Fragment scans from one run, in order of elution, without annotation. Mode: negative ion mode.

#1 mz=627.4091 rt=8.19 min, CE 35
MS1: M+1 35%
strong (>30%): 61.988
medium (5-30%): 66.082 91.075 149.980 149.987 150.001 344.820 604.404

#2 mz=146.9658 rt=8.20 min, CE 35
strong (>30%): 61.988

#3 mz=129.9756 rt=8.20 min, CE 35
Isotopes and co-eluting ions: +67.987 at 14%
strong (>30%): 61.988

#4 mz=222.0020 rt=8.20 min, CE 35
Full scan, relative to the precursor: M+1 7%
strong (>30%): 93.034 137.024
medium (5-30%): 61.988 88.969 101.941 132.959 145.931
weak (<5%): 157.137 166.186

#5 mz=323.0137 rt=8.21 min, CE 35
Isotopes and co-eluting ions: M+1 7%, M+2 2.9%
strong (>30%): 61.988 119.947 178.992 198.999 219.005
medium (5-30%): 78.959 102.956 106.862 106.919 126.009 128.995 129.975 219.996 239.011 262.287 283.812

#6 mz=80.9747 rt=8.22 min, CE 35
strong (>30%): 52.266 52.278 57.899 60.505 67.488 67.921

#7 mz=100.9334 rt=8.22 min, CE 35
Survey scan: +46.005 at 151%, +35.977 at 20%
strong (>30%): 56.739 61.749 63.211 64.899 70.203 96.063 96.100

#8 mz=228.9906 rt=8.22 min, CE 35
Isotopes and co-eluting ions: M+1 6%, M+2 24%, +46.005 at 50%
strong (>30%): 68.996 92.995 112.985
medium (5-30%): 58.075 80.070 92.928 121.948 132.981 142.992 149.985 150.000 150.008 150.015 154.111 182.989 228.990

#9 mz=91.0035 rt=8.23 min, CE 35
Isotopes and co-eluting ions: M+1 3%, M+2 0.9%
strong (>30%): 57.164 67.565 85.748

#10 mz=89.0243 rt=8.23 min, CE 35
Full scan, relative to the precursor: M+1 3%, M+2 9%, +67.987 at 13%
strong (>30%): 89.024
medium (5-30%): 56.912 59.014 60.007 63.059 75.901

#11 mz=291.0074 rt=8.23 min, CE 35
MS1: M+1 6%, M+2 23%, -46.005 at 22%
strong (>30%): 116.995 166.992 186.999 207.005
medium (5-30%): 61.988
weak (<5%): 89.087 98.853 134.935 281.230 285.092

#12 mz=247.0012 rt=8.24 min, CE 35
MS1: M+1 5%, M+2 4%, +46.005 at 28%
strong (>30%): 68.995 92.995 94.995 176.998
medium (5-30%): 76.097 112.985 113.002 166.800 196.924 201.869

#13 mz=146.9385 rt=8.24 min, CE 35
strong (>30%): 61.988

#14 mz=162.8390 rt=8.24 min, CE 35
strong (>30%): 118.992 162.839
medium (5-30%): 60.025 66.927 91.943

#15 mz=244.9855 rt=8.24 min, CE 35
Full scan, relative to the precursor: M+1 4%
strong (>30%): 180.989 204.989
medium (5-30%): 61.988 64.977 65.948 68.995 94.038 94.879 204.022

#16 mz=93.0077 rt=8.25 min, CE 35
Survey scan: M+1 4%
strong (>30%): 56.025 62.142 73.457

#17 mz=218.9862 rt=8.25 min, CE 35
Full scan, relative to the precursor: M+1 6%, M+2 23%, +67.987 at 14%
strong (>30%): 84.865 104.995 154.947 180.115 218.986

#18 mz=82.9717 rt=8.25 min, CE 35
strong (>30%): 50.109 53.997 54.486 60.111 62.565 78.999

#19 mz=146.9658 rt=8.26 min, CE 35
strong (>30%): 61.988

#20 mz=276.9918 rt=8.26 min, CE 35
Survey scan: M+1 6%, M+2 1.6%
strong (>30%): 192.989
medium (5-30%): 212.996
weak (<5%): 61.988 92.995 106.127 132.030 168.906 197.983

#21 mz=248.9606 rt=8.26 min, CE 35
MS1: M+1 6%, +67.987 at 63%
strong (>30%): 112.985
medium (5-30%): 92.919 116.995 136.910
weak (<5%): 76.924 164.997

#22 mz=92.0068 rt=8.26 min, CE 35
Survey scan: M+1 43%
strong (>30%): 59.220 61.568 63.177 78.413

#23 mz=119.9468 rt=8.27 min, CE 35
strong (>30%): 61.988
medium (5-30%): 51.263 61.175 76.143 93.439 94.110
weak (<5%): 92.203 96.609 102.390 104.291

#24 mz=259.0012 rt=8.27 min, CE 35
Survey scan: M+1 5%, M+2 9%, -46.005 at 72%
strong (>30%): 102.949 146.938 154.992
medium (5-30%): 58.959 61.988 118.944 130.992 170.987 174.999 190.928 218.988

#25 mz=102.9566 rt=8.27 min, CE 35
strong (>30%): 56.088 56.568 57.485 59.203 59.221 61.761 64.690 67.625 80.253 81.989 85.589 88.802 93.741 93.792

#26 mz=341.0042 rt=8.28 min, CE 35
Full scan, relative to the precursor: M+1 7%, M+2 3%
strong (>30%): 216.989 236.995
medium (5-30%): 61.988 120.099 146.966 166.992 257.002
weak (<5%): 93.083 175.055

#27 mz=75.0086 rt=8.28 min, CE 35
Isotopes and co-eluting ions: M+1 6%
strong (>30%): 63.537 75.008

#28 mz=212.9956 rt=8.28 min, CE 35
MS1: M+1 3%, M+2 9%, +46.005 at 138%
strong (>30%): 192.989
medium (5-30%): 56.957 90.067 97.048 141.098 199.938

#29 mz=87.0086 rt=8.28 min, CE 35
strong (>30%): 50.275 65.965 72.372 74.664

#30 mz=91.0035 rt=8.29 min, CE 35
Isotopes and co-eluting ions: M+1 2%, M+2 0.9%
strong (>30%): 58.035 58.526 59.746 60.570 61.051 64.257 70.644 72.304

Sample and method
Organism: Vibrio cholerae
Acquired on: Thermo Fusion Orbitrap
Method: rp neg
Material: bacterial cells
Genotype: wild type
Strain: N16961 background
Sample: sample source: Bacterial origin
Study: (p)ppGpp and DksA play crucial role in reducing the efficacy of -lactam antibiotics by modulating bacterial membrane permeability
